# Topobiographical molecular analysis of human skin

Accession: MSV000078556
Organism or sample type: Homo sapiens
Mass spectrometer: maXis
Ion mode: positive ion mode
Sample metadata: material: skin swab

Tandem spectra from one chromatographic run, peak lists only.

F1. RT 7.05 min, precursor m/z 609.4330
97.106:6 105.033:13 133.085:14 155.096:6 159.100:6 159.117:10 163.075:36 173.131:7 190.128:6 221.117:32 253.139:6 267.157:18 267.251:6 287.142:6 309.179:6 311.290:14 312.295:7 333.185:7 337.104:10 346.133:7 365.134:7 369.133:16 388.239:6 395.366:64 396.369:10 397.370:7 411.345:6 447.379:7 529.851:6 531.388:12 591.359:6 600.919:17 601.428:10 601.941:9 607.414:10 609.438:100

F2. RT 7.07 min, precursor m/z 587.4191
90.066:4 117.078:4 124.080:6 133.087:8 177.113:8 193.126:4 229.158:5 234.141:4 243.133:4 245.224:6 265.166:5 303.146:4 311.231:5 311.291:5 315.195:5 322.697:6 333.186:5 344.884:5 362.232:5 428.317:5 457.303:7 540.373:5 541.340:6 556.889:5 557.398:8 557.900:6 565.717:5 578.798:5 578.907:35 579.410:10 579.913:7 581.389:5 584.473:7 585.252:5 585.380:6 587.422:100

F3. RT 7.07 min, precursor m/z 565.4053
102.064:3 124.083:3 127.079:4 133.085:11 134.089:6 137.097:4 137.127:3 177.109:6 241.249:4 276.155:4 321.244:3 329.308:4 333.182:3 349.773:3 365.137:4 366.127:4 377.218:5 405.767:3 421.238:5 459.286:8 459.798:3 513.355:3 514.893:3 534.901:4 545.351:3 556.899:14 557.398:21 557.904:10 557.965:5 559.378:11 559.450:3 563.354:3 565.409:100

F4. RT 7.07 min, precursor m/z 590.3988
102.069:10 144.079:10 155.094:9 163.076:11 177.114:21 184.073:12 221.138:19 232.126:11 251.122:28 253.199:11 262.118:10 287.159:10 293.197:11 307.676:11 311.291:15 337.105:32 338.110:9 365.136:15 422.038:11 459.295:11 475.130:11 492.332:9 538.060:10 539.371:10 543.391:9 555.203:11 559.874:11 567.303:11 578.915:33 579.410:32 582.514:9 587.423:100 587.927:77 588.346:14 588.422:54 590.402:94

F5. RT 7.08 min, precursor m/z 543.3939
102.065:4 103.080:4 124.083:4 131.086:4 133.084:19 163.146:4 170.114:5 177.109:5 231.097:4 237.123:4 298.168:4 327.209:4 329.298:4 333.192:8 337.106:7 365.132:5 390.008:4 421.247:5 495.339:4 496.345:5 525.383:5 526.871:4 534.881:58 534.993:4 535.383:21 535.884:6 536.384:5 537.362:18 537.408:4 537.857:11 543.397:100

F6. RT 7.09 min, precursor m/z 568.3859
105.029:11 111.046:10 133.083:17 144.071:11 177.112:18 199.145:11 227.133:11 244.164:12 251.125:11 252.128:16 252.162:10 259.200:11 261.112:10 270.139:10 282.271:13 283.177:11 296.183:11 339.709:11 366.138:12 372.302:12 377.222:12 435.215:11 458.775:11 537.866:11 556.890:51 557.396:36 557.900:18 558.400:19 559.377:17 561.738:11 565.410:100 565.909:90 566.364:16 566.410:49 566.739:12 568.389:94

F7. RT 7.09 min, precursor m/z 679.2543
221.139:4 275.165:5 278.167:5 311.293:24 312.288:8 337.103:30 365.135:100 366.140:21 367.138:5 677.467:5

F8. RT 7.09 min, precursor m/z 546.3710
117.090:8 124.079:9 133.085:14 166.090:5 177.114:8 193.117:6 221.146:9 221.225:5 232.133:6 261.105:8 285.276:6 289.159:6 329.309:6 333.182:6 337.101:11 338.106:8 365.128:7 375.199:9 376.205:6 534.881:43 535.381:45 535.883:18 536.381:10 537.362:27 537.862:24 538.360:8 543.349:7 543.396:95 543.898:100 544.398:43 546.374:77

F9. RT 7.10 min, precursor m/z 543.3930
133.085:15 177.109:6 177.129:3 230.097:3 245.148:4 285.277:4 287.135:4 305.751:4 337.102:6 337.277:3 346.147:3 394.283:3 419.218:3 437.264:5 439.254:3 467.335:5 467.843:3 492.870:3 501.323:3 512.874:8 513.369:3 524.379:3 525.369:7 526.381:3 527.385:5 534.883:49 535.384:23 535.889:13 536.340:3 536.391:8 537.361:15 537.867:5 538.346:3 538.372:6 541.401:6 543.398:100

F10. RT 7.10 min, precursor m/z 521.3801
133.085:11 156.143:3 210.110:3 221.128:3 237.173:3 254.140:5 276.165:4 279.163:4 285.277:4 286.281:4 287.175:3 329.298:7 330.223:3 333.189:7 342.223:3 365.141:8 391.269:3 393.798:3 406.245:4 415.804:3 416.276:3 418.285:3 468.845:3 505.346:4 505.851:4 507.364:4 512.868:59 512.977:3 513.089:4 513.372:37 513.876:9 514.369:5 515.347:23 515.849:9 521.383:100

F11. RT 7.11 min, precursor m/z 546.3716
117.091:9 133.085:9 135.079:8 185.069:8 227.132:11 229.139:8 233.075:11 241.246:8 245.134:13 265.165:8 309.670:9 317.695:8 317.727:8 333.166:12 337.102:28 338.111:8 375.269:8 377.218:12 399.225:8 417.232:8 436.794:8 469.668:9 491.366:9 523.322:10 525.382:9 534.880:33 535.381:42 537.361:25 537.865:18 538.406:8 539.251:10 541.860:8 543.393:83 543.896:60 544.397:43 546.373:100

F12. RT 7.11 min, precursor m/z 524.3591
133.083:13 133.105:7 144.071:7 177.111:7 188.108:8 222.142:9 232.125:6 252.162:8 265.164:9 276.151:7 285.279:6 289.160:7 353.215:6 362.217:6 365.133:5 375.203:7 406.249:7 414.768:11 415.760:8 417.240:8 417.743:8 509.388:7 512.870:59 513.368:44 513.871:23 514.366:9 515.346:30 515.852:30 516.354:12 521.384:84 521.883:65 522.308:9 522.388:49 524.362:100

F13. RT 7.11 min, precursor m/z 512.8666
133.087:16 139.043:10 143.109:11 144.074:10 177.109:20 205.135:12 215.175:12 221.141:10 225.017:12 230.152:11 252.169:10 254.146:12 263.246:10 267.189:10 287.179:12 309.135:10 317.702:10 328.249:10 339.723:10 341.243:10 362.215:10 371.786:10 377.185:10 381.798:10 397.812:12 406.239:18 407.245:11 414.768:27 419.216:10 496.351:14 504.823:10 505.347:12 509.824:11 510.282:10 510.335:17 512.873:100

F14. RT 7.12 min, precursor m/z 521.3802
113.132:5 117.091:4 133.085:10 177.108:6 243.154:3 254.143:5 285.273:3 305.756:3 307.261:3 309.192:3 329.302:5 365.137:4 377.214:3 385.244:4 406.251:5 414.764:8 414.970:3 415.270:7 417.230:4 417.743:5 430.721:3 472.832:3 490.864:4 505.324:3 512.869:52 513.370:31 513.873:9 514.376:7 515.346:18 515.847:8 516.347:5 519.317:6 521.383:100

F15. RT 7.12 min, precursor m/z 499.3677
133.085:16 155.099:4 177.111:4 261.109:5 265.162:5 285.280:4 317.706:9 329.304:6 333.185:5 371.796:4 375.196:5 384.731:6 392.746:8 395.225:4 402.282:4 419.221:4 439.200:4 471.311:4 482.349:8 483.337:5 490.858:88 491.358:49 491.858:29 492.359:4 493.335:22 493.836:15 494.330:8 499.371:100

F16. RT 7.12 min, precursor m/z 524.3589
144.079:10 149.135:10 155.099:10 187.147:10 191.065:11 192.985:13 209.116:10 219.142:14 221.138:16 241.252:16 243.161:11 247.120:10 249.166:11 276.162:21 277.160:11 283.155:10 287.160:11 337.102:13 415.264:15 421.316:11 491.229:11 491.356:16 492.363:17 493.335:11 507.369:17 512.869:49 513.367:54 513.866:35 515.348:49 515.853:31 516.849:16 521.216:10 521.383:89 521.884:100 522.387:51 524.362:71

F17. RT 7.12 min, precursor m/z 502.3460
125.059:8 133.084:32 177.112:12 221.141:11 232.125:8 233.069:8 261.107:9 265.158:8 276.152:13 295.689:12 296.183:9 318.202:9 320.184:9 329.305:10 333.189:9 340.213:9 384.228:10 392.749:11 439.195:7 440.208:8 481.265:8 482.852:9 490.857:100 491.359:52 491.857:22 492.365:9 493.333:78 493.839:50 494.340:22 499.371:92 499.872:94 500.373:34 502.350:91

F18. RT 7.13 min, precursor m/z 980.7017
133.088:14 135.081:5 135.123:5 149.095:5 177.110:7 201.151:5 205.115:6 207.118:5 233.135:5 243.152:5 271.146:4 273.735:5 279.120:5 289.180:8 299.708:4 305.209:5 309.185:5 335.180:5 360.161:5 386.391:7 509.588:5 535.380:5 536.397:5 563.407:5 571.368:5 657.264:5 737.448:5 805.632:5 827.888:5 855.364:5 884.602:5 921.396:6 963.701:5 978.661:12 979.090:5 980.707:100

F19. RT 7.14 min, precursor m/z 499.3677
102.067:3 109.101:6 133.083:10 142.121:3 177.112:5 183.073:3 232.126:5 254.139:5 261.109:9 285.282:4 305.745:6 349.778:8 355.250:4 369.205:3 372.302:4 384.236:10 392.750:8 395.225:11 468.844:4 469.339:5 482.344:4 483.389:4 490.858:63 491.356:52 491.860:21 492.355:7 492.846:4 493.334:33 493.836:21 494.832:4 496.388:4 497.356:6 499.372:100

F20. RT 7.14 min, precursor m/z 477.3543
124.084:7 133.086:9 177.110:7 285.275:10 289.155:5 327.761:6 328.262:5 329.303:4 362.218:11 370.734:20 371.238:5 373.210:4 373.717:6 442.323:4 460.320:4 461.278:4 468.844:100 469.344:43 469.845:23 471.318:31 471.819:27 472.313:6 475.295:5 477.356:64

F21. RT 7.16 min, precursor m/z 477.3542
124.076:4 133.084:21 177.111:7 221.139:7 243.150:7 305.749:5 310.196:4 327.762:6 329.307:4 353.206:4 362.226:8 370.737:5 371.238:7 446.825:8 447.339:4 449.299:6 460.834:5 468.844:91 469.179:5 469.345:68 469.846:21 470.352:14 471.319:47 471.823:32 475.314:4 475.355:5 477.356:100

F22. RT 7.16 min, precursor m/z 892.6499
105.068:1 122.100:1 129.075:1 133.085:5 135.084:1 148.123:1 167.088:1 177.107:1 177.129:1 193.131:1 215.085:1 219.124:1 221.107:2 223.133:1 227.132:3 241.252:1 261.102:1 294.209:1 309.191:2 329.303:2 361.113:1 365.136:2 413.214:1 438.209:2 445.296:1 517.304:1 533.325:2 574.371:1 699.497:1 799.527:1 831.524:2 859.497:2 875.623:4 876.635:5 889.655:1 892.654:100

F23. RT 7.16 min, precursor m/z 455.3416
133.085:14 141.110:4 177.109:4 221.139:4 243.152:5 276.153:5 277.091:6 285.278:6 289.156:8 325.288:6 329.303:6 340.206:12 340.705:10 341.198:5 348.722:11 349.230:7 351.199:21 377.214:7 425.322:4 438.313:4 438.341:5 438.816:8 446.829:100 447.332:45 447.835:15 448.337:8 448.844:5 449.308:49 449.806:21 450.313:6 453.359:5 455.345:54

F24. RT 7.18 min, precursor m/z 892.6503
116.080:2 122.082:2 129.070:2 133.082:5 156.089:2 169.145:3 183.014:2 197.094:2 218.093:2 221.138:4 227.056:3 252.169:2 266.141:2 310.189:2 311.289:4 315.082:2 331.181:2 338.116:2 359.166:2 417.228:2 432.217:2 450.243:2 454.035:2 457.329:2 507.306:2 542.214:2 544.819:2 569.122:2 573.337:3 703.408:2 875.624:7 876.629:4 877.636:2 889.524:2 890.560:2 892.658:100

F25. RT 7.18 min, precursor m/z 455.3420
98.980:8 113.084:8 117.097:8 131.086:7 133.084:12 144.079:15 166.095:8 201.159:8 203.139:12 232.120:16 256.178:8 285.273:9 289.153:11 294.192:8 308.257:9 327.289:8 340.209:12 348.718:16 349.768:8 351.199:13 351.696:17 372.229:8 411.319:7 417.338:7 424.823:8 427.278:8 438.316:11 439.348:10 446.829:100 447.334:65 447.442:8 447.832:26 449.307:57 449.810:59 453.352:9 455.345:42

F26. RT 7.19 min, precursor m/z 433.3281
133.083:26 146.090:9 177.111:15 221.127:10 232.132:18 254.136:10 274.068:9 276.155:10 285.280:14 289.163:9 308.154:10 318.193:25 326.706:9 329.188:37 329.680:10 399.214:11 413.258:17 413.344:10 414.265:10 415.217:9 415.308:11 416.303:16 416.800:13 417.329:13 424.818:98 425.317:80 425.819:20 426.348:13 427.297:100 427.794:54 428.293:16 431.311:13 433.328:60

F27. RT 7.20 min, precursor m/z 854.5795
111.083:14 117.089:14 122.056:14 151.117:16 165.090:11 165.131:12 175.113:13 182.936:14 201.079:12 227.080:12 238.039:12 243.152:12 268.270:14 274.167:14 290.138:12 311.286:22 313.274:12 367.259:13 391.277:13 403.280:12 405.271:16 479.182:14 482.343:12 488.422:12 521.736:13 547.319:12 550.337:12 759.476:12 820.964:12 833.591:16 850.539:19 850.647:35 851.517:22 851.565:20 851.625:26 854.588:100

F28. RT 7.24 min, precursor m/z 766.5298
163.109:4 175.108:4 182.093:3 214.168:4 215.097:4 217.113:3 227.123:6 229.161:3 245.075:3 248.144:3 275.063:4 283.258:5 284.279:4 286.287:4 297.238:5 327.192:4 345.211:4 365.130:3 413.262:4 421.263:4 422.161:4 424.337:4 435.081:3 494.319:4 510.504:4 525.371:4 538.282:5 561.847:4 626.368:4 689.820:4 700.413:4 750.899:4 762.579:18 763.468:8 763.587:8 766.535:100

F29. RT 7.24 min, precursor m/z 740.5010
109.065:8 114.107:9 125.097:8 127.111:9 149.131:9 161.116:10 177.111:11 189.127:8 215.146:8 221.086:8 235.168:8 251.157:9 255.161:8 268.156:9 275.158:8 280.264:8 283.154:8 283.263:44 284.078:8 284.263:13 319.161:8 337.284:9 349.173:8 365.130:10 393.286:8 458.235:8 466.915:8 567.474:9 573.381:9 623.786:8 693.391:10 695.466:8 735.296:10 737.480:100 738.480:68 740.503:29

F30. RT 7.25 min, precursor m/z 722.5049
94.073:4 109.101:4 121.100:4 133.085:6 159.111:4 161.015:4 161.099:8 191.100:4 201.041:4 209.054:4 211.109:4 221.187:4 237.141:4 266.144:5 283.263:10 284.270:6 293.037:4 315.121:4 338.047:4 345.109:4 362.230:5 381.106:6 407.309:5 421.908:4 481.261:4 592.426:4 604.322:4 701.532:5 709.991:4 718.470:6 718.559:15 719.426:6 719.545:16 720.427:4 720.474:8 722.509:100

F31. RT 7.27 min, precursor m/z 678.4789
283.263:16 284.264:7 337.104:36 338.105:8 365.135:98 366.138:19 657.500:4 675.465:4 676.945:9 678.485:100

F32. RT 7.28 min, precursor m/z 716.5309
95.083:44 120.063:48 125.097:52 133.065:44 135.118:66 154.081:46 161.091:50 190.164:44 233.172:44 246.063:46 253.142:44 257.121:46 278.061:46 283.260:100 285.272:48 291.070:56 313.274:50 327.296:44 337.138:46 351.272:44 354.330:46 371.259:56 415.238:48 419.327:48 429.249:46 449.282:56 539.371:50 571.373:70 655.496:50 657.427:48 669.883:50 699.528:74 700.523:70 701.542:50 709.953:70 713.465:88

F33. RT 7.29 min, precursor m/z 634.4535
102.069:3 133.088:3 155.178:3 171.129:3 177.118:3 184.068:3 186.150:4 207.178:3 212.141:3 221.136:3 225.145:3 231.133:4 261.108:3 266.164:5 276.158:3 283.260:4 312.290:3 337.090:4 344.972:3 346.240:3 349.890:3 365.131:5 366.136:4 414.759:3 418.252:3 453.345:3 462.372:3 466.296:3 589.357:3 613.482:3 614.499:4 619.389:3 631.510:4 632.413:3 632.501:4 634.455:100

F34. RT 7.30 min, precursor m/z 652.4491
195.142:4 283.262:44 284.264:8 337.104:100 338.106:24 339.107:4 365.135:5 644.430:6 646.401:5 649.427:18 650.428:13 650.471:5 652.452:43

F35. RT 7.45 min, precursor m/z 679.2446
337.104:54 338.109:11 339.113:5 365.135:100 366.138:22

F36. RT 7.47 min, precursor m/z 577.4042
111.069:8 117.093:8 133.089:8 134.092:9 146.122:9 167.145:9 177.117:11 191.106:9 196.088:9 237.172:8 239.120:11 240.108:9 261.110:22 262.113:8 309.276:76 310.285:33 319.175:10 337.103:69 338.108:20 365.136:29 366.139:12 408.194:10 434.766:8 437.240:10 475.248:9 501.373:9 525.440:8 540.402:10 561.428:10 568.902:16 569.393:9 569.925:12 571.878:10 575.397:11 575.462:8 577.411:100

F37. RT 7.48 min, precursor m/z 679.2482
337.105:55 338.104:18 339.116:6 365.136:100 366.140:25 367.144:7 425.370:5 677.439:5

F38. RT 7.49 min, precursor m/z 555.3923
95.083:9 109.105:7 121.100:13 133.085:25 135.118:7 152.093:7 158.080:7 187.152:8 188.100:8 189.962:9 219.172:9 221.157:9 243.146:8 254.140:8 265.218:8 309.277:79 310.286:17 311.260:7 317.901:8 393.191:7 478.799:7 479.398:12 492.323:8 523.384:7 535.923:8 537.383:8 539.396:10 546.886:27 547.383:32 547.884:12 549.360:12 549.861:8 552.376:9 553.374:14 555.395:100

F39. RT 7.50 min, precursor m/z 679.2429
336.186:4 337.103:45 338.110:15 339.109:7 365.135:100 365.188:5 366.140:28 677.412:5

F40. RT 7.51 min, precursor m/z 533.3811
123.117:5 124.083:8 133.086:16 141.114:6 151.148:7 171.095:5 179.140:5 265.162:6 267.131:5 275.156:6 287.196:6 298.195:8 302.983:5 309.277:36 310.278:20 311.281:6 318.695:6 321.234:7 322.233:7 323.137:5 337.104:8 370.731:6 384.729:6 395.228:6 457.352:6 524.305:7 524.869:35 525.373:39 525.876:6 526.372:6 527.348:23 527.552:6 530.817:6 531.328:14 531.365:17 533.383:100
